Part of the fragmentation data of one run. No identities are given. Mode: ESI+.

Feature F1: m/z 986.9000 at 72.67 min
600.5291 10
601.5497 11
602.5896 12
603.6025 8
662.6780 4
663.7055 5
684.6506 6
685.6476 8
686.6765 12
687.6670 19
688.6918 15
689.7051 20
690.7258 4
691.7620 3
713.7296 3
951.9344 8
969.1364 6
969.9460 100

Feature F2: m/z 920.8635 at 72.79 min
90.0701 10
115.9944 10
184.0729 100
187.8763 12
190.1829 13
215.9151 11
271.0562 13
475.9052 12
551.2018 10
593.5552 13
619.5660 14

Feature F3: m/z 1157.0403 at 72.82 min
573.5144 4
575.6334 22
577.5466 44
601.5770 39
603.5645 63
605.6411 10
855.8767 14
857.8002 100
859.8885 11
883.8270 64
885.9553 10
1138.3898 4
1139.3438 6
1140.1188 9

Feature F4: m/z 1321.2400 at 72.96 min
629.4836 7
722.7957 8
729.8114 8
822.5129 7
883.1570 7
996.7371 9
1026.9861 10
1078.2426 7
1120.2209 10
1153.4469 10
1162.0295 11
1204.2537 22
1217.4897 16
1233.4453 17
1239.0721 10
1241.2468 7
1259.5105 8
1261.3134 32
1267.7876 12
1302.8411 32
1303.5421 100
1304.3680 25

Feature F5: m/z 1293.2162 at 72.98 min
743.7930 7
766.0447 7
1039.8488 10
1041.9446 30
1060.0103 11
1106.0942 8
1112.1191 7
1144.1967 7
1177.4768 13
1206.2042 11
1219.5992 7
1230.4840 15
1231.2922 20
1233.5315 45
1235.2942 9
1236.3842 16
1251.7205 9
1257.3398 18
1263.7289 12
1275.3909 100
1276.3386 31
1277.1525 9

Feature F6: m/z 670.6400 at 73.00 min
319.2540 7
345.2367 6
369.7530 9
370.3676 11
371.3339 11
482.4563 8
489.4372 7
537.3824 7
553.4532 15
573.5764 6
589.5503 11
594.4254 9
607.4863 11
610.6310 13
611.4727 7
612.4153 14
613.5024 7
617.3770 6
634.6322 6
635.5677 21
652.5823 100
653.5067 54

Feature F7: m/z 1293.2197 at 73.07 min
780.8499 17
1012.9789 24
1039.8835 30
1041.0677 21
1041.9431 23
1042.9188 65
1043.9634 24
1061.7406 13
1083.8008 16
1084.8993 14
1221.1653 16
1231.2499 18
1232.3602 16
1233.3406 18
1235.2991 35
1238.5564 15
1242.4048 21
1247.5289 18
1259.4111 23
1276.8876 57
1277.5807 100
1279.4271 19

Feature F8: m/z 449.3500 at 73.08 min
85.1101 25
86.0702 12
99.0878 23
100.0835 13
141.0359 77
142.0686 59
143.0792 15
149.0129 6
149.9999 4
289.1440 41
290.1590 98
291.1280 100
307.1646 10
308.1262 26
309.1400 30
389.4317 7
391.3198 10
403.3419 5
430.5010 4
431.3305 63
432.2610 7
433.0509 6

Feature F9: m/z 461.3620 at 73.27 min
83.0941 6
85.1054 31
99.0939 34
113.1397 5
141.0655 76
148.9497 10
155.0539 53
167.0776 4
288.3615 12
289.1396 100
303.0720 84
307.1581 45
321.1908 39
405.2267 5
443.3314 27
444.2752 4

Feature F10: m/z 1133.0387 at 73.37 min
431.2412 8
549.6699 7
551.6866 11
575.6311 10
577.6094 100
579.6099 24
603.6263 23
605.6331 31
831.9172 35
833.2662 5
834.0211 29
840.7164 7
859.8997 86
879.7704 6
891.1293 5
1073.3264 5
1077.2780 6
1086.1758 5
1097.0746 5
1114.1671 10
1115.3192 38
1116.0938 13

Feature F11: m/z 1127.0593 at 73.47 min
303.3439 5
481.4058 5
577.5465 5
603.6692 5
605.5696 5
613.7134 4
627.7654 5
639.7561 4
681.7280 4
724.0427 7
817.9327 6
891.8057 4
944.9307 6
953.9194 12
1028.1804 10
1081.9324 4
1090.2793 5
1091.2002 6
1092.0989 5
1108.1825 13
1109.1720 53
1110.0762 100

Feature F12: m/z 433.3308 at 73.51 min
85.0923 30
99.1115 11
127.0573 63
141.0769 62
148.9869 17
210.9444 4
275.1409 89
289.1002 100
293.1850 28
307.1562 27
319.0188 4
320.9179 28
322.9613 21
414.4708 4
415.4506 15
416.3913 5

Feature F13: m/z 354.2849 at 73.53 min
103.0716 100
175.0426 68
336.3894 7
337.2353 31

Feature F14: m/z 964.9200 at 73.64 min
550.6725 6
551.6379 5
577.6191 33
578.6168 84
579.5964 71
605.7517 6
606.6428 15
607.6398 19
635.7379 5
661.7308 5
662.7761 21
663.7266 38
664.7451 60
665.7308 63
689.7405 13
690.7271 68
691.7305 100
692.8595 8
693.7877 5
719.8627 7
946.9255 15
947.9794 26

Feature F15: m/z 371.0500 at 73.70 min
116.9681 20
195.0359 100
268.9498 9
310.9970 9
329.0074 8

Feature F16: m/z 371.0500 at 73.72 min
100.1275 4
128.9777 16
147.0605 14
161.0369 7
195.0548 24
234.1908 4
241.0175 14
244.1690 6
258.2604 4
259.1566 50
260.1907 4
268.9269 4
294.9692 13
310.9914 11
313.0322 4
325.2167 4
328.1284 4
328.9970 100
352.3795 10
353.1610 32
354.3417 5
355.0738 41

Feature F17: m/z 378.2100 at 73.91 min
95.0873 8
97.0946 22
100.1068 14
109.0487 7
113.0662 10
115.0715 7
123.0625 26
141.0878 9
142.1646 7
155.0538 8
169.0793 8
248.0806 8
279.2563 7
315.2029 16
318.2305 21
320.1727 8
333.1336 14
342.2466 10
343.2215 21
359.3518 20
360.2453 100
361.2115 60

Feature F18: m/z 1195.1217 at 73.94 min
327.2776 3
341.3842 3
395.2858 5
409.4718 5
415.3549 4
463.3934 3
477.6563 4
545.5090 4
613.7081 5
645.7036 4
681.7794 3
749.7565 5
817.9432 3
986.0562 3
1022.1580 4
1028.0737 4
1159.2539 4
1176.3489 7
1177.4259 22
1178.2106 100

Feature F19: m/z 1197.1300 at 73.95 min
286.2848 5
397.4240 5
437.4036 4
452.4100 5
461.4085 4
545.6836 5
620.6328 6
654.6234 4
682.7358 5
687.5725 5
741.5901 4
750.7363 7
1022.8672 6
1030.1681 4
1084.1693 5
1098.2577 6
1137.0266 4
1138.3097 5
1178.4384 17
1179.2197 65
1180.1157 100
1181.1172 6

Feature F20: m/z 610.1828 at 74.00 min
100.1122 12
149.0448 47
167.0556 11
221.0842 58
225.0430 8
239.0950 27
266.9991 19
268.9782 6
281.0514 35
283.2627 10
285.0097 100
299.0618 44
326.9661 5
339.0384 4
344.9761 19
355.0698 77
359.0298 4
400.9846 26
415.0365 6
418.9954 15

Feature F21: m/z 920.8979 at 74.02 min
91.0929 6
127.9669 6
184.0732 100
188.9710 7
197.8531 6
211.7739 6
256.9963 6
264.2679 6
265.9749 5
287.8150 6
338.7939 6
358.6874 6
370.0783 6
434.7888 5
443.5240 6
609.4870 6
720.8659 5
790.6365 8

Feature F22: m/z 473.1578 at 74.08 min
103.0756 4
116.9681 25
195.0359 100
237.0830 30
361.1579 5
417.2200 6

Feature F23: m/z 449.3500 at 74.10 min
85.0958 31
99.0610 23
100.1063 14
141.1153 88
142.1128 73
143.1648 19
149.0254 7
150.0245 5
289.2175 38
290.1988 100
291.1817 99
307.2550 8
308.2721 27
309.1953 40
375.3297 5
389.3140 8
391.4520 6
413.4823 8
430.4189 4
431.3845 74
432.3174 7
433.1279 6

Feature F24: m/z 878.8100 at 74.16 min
576.5708 5
577.5937 80
578.5719 62
579.5527 97
580.5276 5
603.5869 8
604.5903 33
605.5879 100
606.6282 4
607.6742 5
860.7064 3
861.7911 25

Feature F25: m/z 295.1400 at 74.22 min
123.0696 8
135.1554 4
137.0720 9
149.1249 8
159.0750 5
177.1576 5
179.1481 6
181.2155 4
183.0936 6
217.1571 5
219.2192 4
221.1779 6
235.1080 16
237.1359 40
239.1041 6
241.2042 5
249.1984 9
253.1725 7
259.1724 13
263.2999 5
267.2776 4
277.2151 100

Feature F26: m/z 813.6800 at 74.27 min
184.0199 100
628.6333 14
755.9409 3
795.1217 4
795.8093 45
796.7126 9

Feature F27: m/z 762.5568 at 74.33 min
100.1122 98
184.0732 100
185.0769 3
495.2661 8
551.3282 15
607.3907 10

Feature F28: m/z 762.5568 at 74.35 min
183.9892 23
607.4783 10
663.4827 100
727.8075 4
743.9886 3
744.7218 12
745.8013 12

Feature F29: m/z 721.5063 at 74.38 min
100.1124 16
101.1169 6
126.1652 5
184.0731 100
185.0770 16
185.2037 6
238.8153 5
321.9742 5
351.8465 5
394.3625 7
447.1214 5
455.2317 5
641.6531 6

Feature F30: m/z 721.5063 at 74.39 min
184.0774 16
329.3440 5
383.9468 5
437.2307 6
520.2858 6
521.5706 8
533.5023 8
591.4460 6
595.4551 6
605.3648 8
645.6829 9
647.5468 10
658.6827 6
661.5060 45
663.7828 8
665.0404 5
676.7781 13
679.5721 5
685.7325 11
686.7687 5
703.5693 100
704.8416 34

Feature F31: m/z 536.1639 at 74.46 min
100.1122 13
147.0658 5
149.0449 58
167.0555 12
221.0842 12
223.0634 10
225.0433 4
239.0951 6
281.0514 82
299.0620 100
326.9658 8
341.0181 10
344.9763 22
355.0697 3
359.0288 16
415.0370 48

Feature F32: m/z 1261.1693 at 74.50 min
420.3873 4
447.5173 4
489.0338 5
693.6777 5
986.0978 4
1007.6488 5
1008.4868 6
1057.7684 4
1091.8409 7
1144.4998 8
1148.5022 5
1193.5532 4
1202.2646 13
1203.4154 4
1204.2366 4
1226.4885 10
1230.4800 6
1231.9995 14
1232.9630 6
1244.3583 100
1245.2443 10
1253.8717 4

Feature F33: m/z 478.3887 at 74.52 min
418.3315 4
433.2961 100
443.4192 3
460.3359 24
461.3336 10
478.3950 13

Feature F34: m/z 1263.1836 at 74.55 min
341.3462 4
452.5082 3
517.5763 4
571.8142 4
614.6285 4
681.8764 4
695.7947 3
750.8751 6
816.8153 3
818.7886 3
824.3296 3
851.1887 4
887.0055 5
939.5171 4
955.0267 5
960.1783 6
1029.1226 4
1091.2352 6
1124.9513 3
1165.2802 4
1245.4579 4
1247.2765 100

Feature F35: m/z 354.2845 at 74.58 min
103.0874 100
175.0951 68
337.2770 29

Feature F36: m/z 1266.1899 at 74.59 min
369.3145 3
374.3606 3
384.4184 4
413.3687 3
533.6218 8
599.7111 4
647.7336 5
683.2315 4
825.8429 4
927.8293 3
956.8757 3
962.0690 3
989.1777 5
1099.1603 5
1167.3763 6
1206.1567 6
1230.4209 3
1236.1683 4
1247.7290 4
1248.4492 22
1249.2418 100
1250.0410 6

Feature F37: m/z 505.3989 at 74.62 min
137.0924 7
281.0664 8
343.1638 4
347.3005 7
367.4099 5
375.2860 4
387.3177 4
389.3970 5
405.4429 4
417.3055 8
429.3214 4
441.8990 4
445.4439 29
447.3801 5
459.4832 9
460.4198 15
463.4639 10
469.3457 6
470.4919 5
487.4713 100
488.3650 32
497.2639 12

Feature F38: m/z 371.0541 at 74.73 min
111.0303 4
128.9993 13
147.0320 16
160.9464 3
194.9957 21
203.2091 3
241.1013 17
253.1314 4
259.1199 56
269.0354 3
294.9565 11
310.2580 3
311.0822 11
313.1515 4
325.2708 4
328.9722 100
335.2791 3
352.2717 12
353.1475 34
354.1195 6
355.0799 37

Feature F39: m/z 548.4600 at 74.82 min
123.1402 5
237.1661 6
305.1230 12
306.1942 10
417.3105 5
418.3006 14
448.4862 13
449.3479 32
473.4976 7
475.4337 11
488.3085 14
489.3297 8
490.4253 14
492.4850 9
502.4386 8
503.4146 12
505.4529 6
512.2750 6
513.3397 10
530.3639 100
531.2818 55
540.0812 7

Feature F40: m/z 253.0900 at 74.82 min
100.1121 7
108.9266 64
109.1013 4
116.9680 7
123.0804 3
126.9371 13
132.9628 19
149.1324 3
150.9733 4
168.9839 100
195.0356 4
211.0307 16
235.1666 4

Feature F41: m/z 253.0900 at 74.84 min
59.0753 4
123.1141 5
168.9616 11
175.0969 3
179.0661 5
193.1377 15
195.0773 15
207.2002 7
210.9636 100
217.1778 12
235.1292 59
236.1456 4

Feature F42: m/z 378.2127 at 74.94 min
99.0740 14
111.1338 7
113.0935 13
114.9505 12
123.0100 16
141.1026 7
157.0577 8
183.0795 7
195.0485 7
248.1642 10
279.1306 13
315.0016 18
318.1884 27
320.2080 9
333.1994 20
335.3595 7
342.2469 9
343.1854 17
359.4305 23
360.2635 100
361.2251 70
362.1605 7

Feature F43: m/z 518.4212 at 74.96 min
137.0510 6
281.0129 8
387.3385 5
393.3888 4
419.3220 4
420.4663 12
425.2298 4
427.3540 5
431.3944 4
443.3214 6
447.4243 4
459.3748 18
460.3678 6
461.3646 13
473.4050 9
474.3530 15
477.4613 5
483.5451 11
500.5982 8
501.4496 100
502.3462 31
503.0520 14

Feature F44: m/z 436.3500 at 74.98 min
100.1045 59
322.9069 3
324.9127 4
390.3732 4
391.2776 100
400.4161 3
417.3929 4
418.3316 28
419.3430 7

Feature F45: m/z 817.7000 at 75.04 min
183.9876 100
184.9976 15
185.9914 5
758.0397 7
781.7981 5
799.6501 49
800.7515 9

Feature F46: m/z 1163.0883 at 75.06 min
861.8413 98
889.9193 100
917.9102 6
1144.5497 5
1145.2760 8
1146.1433 8

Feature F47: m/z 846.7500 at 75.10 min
184.0638 5
547.4949 46
548.8845 3
549.5108 47
551.6350 4
573.5292 60
575.5273 100
577.5217 4
601.5973 29
811.8448 9
828.7827 10
829.8090 62

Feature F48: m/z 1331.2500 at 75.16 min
341.4155 3
415.3295 4
469.4144 4
483.4828 3
545.5765 4
559.8370 4
613.6874 4
653.6382 3
755.7983 4
803.8889 3
817.9279 4
885.9171 5
892.0569 4
953.9957 6
1022.0991 4
1054.1874 3
1158.2288 6
1312.8142 4
1313.5941 14
1314.3933 100
1315.3333 4

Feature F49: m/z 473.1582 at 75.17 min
103.0755 4
116.9680 26
195.0358 100
237.0829 23
361.1552 4
417.2185 6

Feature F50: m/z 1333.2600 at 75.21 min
394.4512 3
639.6517 3
682.6954 3
755.7881 3
804.7805 3
819.8107 3
955.0422 4
1092.0726 3
1160.2772 5
1165.8088 4
1234.3273 5
1260.6095 4
1273.6743 3
1287.6741 3
1314.4048 5
1315.3942 19
1316.3180 100

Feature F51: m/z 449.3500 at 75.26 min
85.1057 24
99.0839 20
100.1143 11
141.0530 75
142.0907 60
143.0970 21
148.9378 7
150.0768 5
289.1466 40
290.1729 92
291.1368 100
307.1624 7
308.1406 23
309.1429 34
389.1846 6
391.4393 7
403.4178 4
413.3937 7
430.3660 7
431.3817 65
432.2967 6
433.1009 8

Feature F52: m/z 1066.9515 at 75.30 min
504.7664 9
537.5869 10
603.5765 10
643.6392 12
657.5880 18
784.9819 8
789.8184 8
793.8708 32
840.8203 7
925.9733 8
930.9048 6
963.0332 8
1003.2219 6
1006.4246 8
1007.2306 10
1021.2162 9
1023.2260 8
1031.0483 9
1039.1965 7
1048.2539 21
1049.1273 100
1050.0748 78

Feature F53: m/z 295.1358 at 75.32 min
123.0837 9
137.0864 5
149.1550 9
151.0980 5
157.0270 5
159.0963 5
165.1321 4
177.1526 5
179.1065 8
195.0668 6
207.1680 6
221.0425 6
235.1473 14
237.0306 56
238.0470 5
249.1829 7
253.1922 6
259.1766 12
267.3113 5
276.2913 5
277.1735 100
278.2803 8

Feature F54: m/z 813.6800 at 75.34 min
183.9619 100
475.5524 6
628.5526 9
754.7000 3
794.9473 5
795.7900 43
796.6746 6

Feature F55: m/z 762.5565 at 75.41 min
100.1122 100
184.0733 85
495.2661 8
551.3281 15
607.3906 10

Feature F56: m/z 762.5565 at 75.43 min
183.9560 18
607.3672 8
663.4628 100
743.9744 3
744.7488 12
745.8102 7

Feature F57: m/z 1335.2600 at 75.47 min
303.2639 10
737.6405 10
823.9548 8
903.0305 12
937.0786 14
1003.9886 8
1078.4984 11
1094.0548 14
1129.0052 18
1219.1129 8
1272.5770 8
1274.7527 10
1275.4733 9
1277.4578 14
1284.2765 9
1291.4409 23
1299.0466 9
1299.8794 8
1305.1013 14
1316.2866 28
1317.5275 100
1318.3920 44

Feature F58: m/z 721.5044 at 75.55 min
95.0450 5
100.0838 4
100.1121 18
101.1149 4
158.0070 4
169.1863 4
184.0732 100
185.0763 11
256.9651 4
265.8944 5
308.9302 3
334.8175 4
476.6734 5
512.4119 4
620.8104 4

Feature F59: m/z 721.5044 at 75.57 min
184.0834 23
185.0487 6
367.1281 6
461.2790 7
519.2332 6
529.2664 6
531.4399 6
533.9310 5
559.4025 7
573.7034 6
591.4641 9
633.5521 9
661.4819 35
663.3625 12
665.3750 10
667.4984 5
685.5348 7
686.7484 8
689.5968 6
702.9139 10
703.6221 100
704.5994 22

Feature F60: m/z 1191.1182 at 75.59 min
889.9126 31
890.8995 100
917.9655 9
918.9857 38
1173.2371 3
1174.2101 11
1175.3865 4

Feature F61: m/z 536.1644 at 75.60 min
100.1122 15
147.0656 4
149.0448 63
167.0553 14
221.0842 12
223.0634 11
225.0426 5
239.0946 6
281.0511 80
299.0617 100
326.9659 8
341.0176 9
344.9761 29
359.0285 14
415.0367 34

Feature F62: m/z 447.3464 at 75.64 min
85.1218 18
141.0568 68
149.0016 6
289.1136 100
307.1824 31

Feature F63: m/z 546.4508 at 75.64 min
447.3232 100
511.2669 4
528.4290 10
529.3905 14

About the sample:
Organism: Mus musculus
MS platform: LTQ Orbitrap Velos
Study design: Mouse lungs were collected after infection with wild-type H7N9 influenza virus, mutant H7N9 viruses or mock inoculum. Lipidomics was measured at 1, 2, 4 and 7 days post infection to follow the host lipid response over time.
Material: lung
Treatment: mock infection (PBS)
Method: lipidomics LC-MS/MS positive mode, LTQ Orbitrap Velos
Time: 4 days
Study: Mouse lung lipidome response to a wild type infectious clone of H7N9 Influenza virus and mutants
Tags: omics, lipidomics, H7N9
Repository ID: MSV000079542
